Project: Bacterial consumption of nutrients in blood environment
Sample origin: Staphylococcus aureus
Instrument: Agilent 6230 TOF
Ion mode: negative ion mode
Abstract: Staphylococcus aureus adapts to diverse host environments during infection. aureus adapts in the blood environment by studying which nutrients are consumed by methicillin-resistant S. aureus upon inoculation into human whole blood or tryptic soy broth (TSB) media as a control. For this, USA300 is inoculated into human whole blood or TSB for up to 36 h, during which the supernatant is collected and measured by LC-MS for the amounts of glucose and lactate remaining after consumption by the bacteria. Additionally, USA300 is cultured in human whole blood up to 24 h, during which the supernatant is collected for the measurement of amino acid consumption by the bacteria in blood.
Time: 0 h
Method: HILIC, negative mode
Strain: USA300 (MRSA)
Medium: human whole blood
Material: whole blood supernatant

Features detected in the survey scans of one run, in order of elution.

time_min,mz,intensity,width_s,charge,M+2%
11.91,286.952,2.0e4,26,-,-
11.91,449.159,1.8e4,15,-,-
11.91,256.955,1.4e4,19,-,-
11.91,481.270,1.3e4,11,-,-
11.91,475.236,1.2e4,11,-,-
11.91,135.028,7.3e3,34,-,-
11.91,289.059,7.1e3,7,-,-
11.91,617.247,6.6e3,12,-,-
11.91,348.905,6.2e3,15,-,-
11.92,191.102,3.6e4,14,-,-
11.92,145.044,3.4e4,19,-,-
11.92,237.087,3.1e4,30,-,-
11.92,89.024,2.8e4,114,-,-
11.92,220.957,2.3e4,21,-,-
11.92,274.948,2.1e4,20,-,-
11.92,349.060,2.0e4,16,-,-
11.92,417.048,1.9e4,15,-,-
11.92,172.952,1.8e4,15,-,-
11.92,205.050,1.7e4,13,-,-
11.92,243.084,1.6e4,8,-,-
11.92,365.036,1.3e4,18,-,-
11.92,124.990,1.2e4,111,-,-
11.92,485.033,1.1e4,8,-,-
11.92,501.008,1.1e4,15,-,-
11.92,275.044,1.1e4,18,-,-
11.92,433.021,1.0e4,15,-,-
11.92,188.969,8.8e3,14,-,-
11.92,553.019,8.3e3,9,-,-
11.92,205.966,8.1e3,27,-,-
11.92,568.995,7.6e3,9,-,-
11.92,319.061,7.5e3,11,-,-
11.92,558.967,6.8e3,5,-,-
11.92,585.132,6.8e3,13,-,-
11.92,334.928,6.6e3,8,-,-
11.92,490.984,6.4e3,6,-,-
11.92,390.882,6.3e3,8,-,-
11.94,136.993,1.9e4,21,-,-
11.94,222.955,1.3e4,24,-,-
11.94,411.029,8.2e3,10,-,-
11.94,251.097,7.4e3,15,-,-
11.94,536.883,6.5e3,24,-,-
11.96,202.968,3.1e4,52,-,-
11.96,159.064,2.1e4,20,-,-
11.96,283.007,1.7e4,9,-,-
11.96,296.977,8.7e3,8,-,-
11.96,279.071,8.7e3,25,-,-
11.96,177.062,8.4e3,10,-,-
11.96,248.039,8.0e3,6,-,-
11.97,255.108,2.9e4,7,1,-
11.97,215.020,2.7e4,126,-,-
11.97,267.144,2.1e4,8,-,-
11.97,339.214,1.5e4,6,-,-
11.97,226.045,1.3e4,16,-,-
11.97,295.046,1.1e4,10,-,-
11.97,176.948,9.5e3,22,-,-
11.97,268.106,8.3e3,6,-,-
11.97,1038.001,8.1e3,21,-,-
11.97,259.078,7.6e3,5,-,-
11.99,216.935,3.4e4,7,1,-
11.99,135.970,3.3e4,143,-,-
11.99,291.027,6.7e3,5,-,-
12.01,311.167,4.0e4,147,1,-
12.01,325.183,3.5e4,144,1,-
12.01,297.151,1.7e4,73,1,-
12.01,96.970,1.3e4,135,-,-
12.01,286.027,1.3e4,12,-,-
12.01,157.010,1.2e4,129,-,-
12.01,293.052,1.2e4,7,-,-
12.01,225.095,1.0e4,7,-,-
12.01,362.940,9.5e3,4,-,-
12.01,63.984,9.2e3,100,-,-
12.01,92.927,8.5e3,16,-,-
12.01,270.054,7.3e3,8,-,-
12.01,105.960,6.1e3,34,-,-
12.02,182.030,3.8e4,8,-,-
12.02,155.007,3.7e4,6,-,-
12.02,153.973,2.3e4,12,-,-
12.02,517.255,8.2e3,35,-,-
12.02,394.893,7.3e3,15,-,-
12.02,240.094,7.0e3,13,-,-
12.02,161.968,6.8e3,21,-,-
12.02,157.974,6.8e3,15,-,-
12.02,133.991,6.5e3,26,-,-
12.04,159.976,4.0e4,13,-,-
12.04,103.976,2.5e4,16,-,-
12.04,134.947,2.1e4,10,-,-
12.04,148.952,1.6e4,5,-,-
12.04,121.944,1.3e4,13,-,-
12.04,286.946,9.8e3,4,-,-
12.04,326.907,9.4e3,10,-,-
12.04,514.886,6.8e3,18,-,-
12.04,318.914,6.4e3,6,-,-
12.06,119.946,3.5e4,10,-,-
12.06,172.940,2.2e4,5,-,-
12.06,424.908,9.5e3,4,-,-
12.06,150.947,7.8e3,15,-,-
12.07,495.303,1.6e4,22,1,45
12.07,294.950,1.5e4,11,-,-
12.07,362.930,9.9e3,4,-,-
12.07,522.323,6.8e3,12,-,-
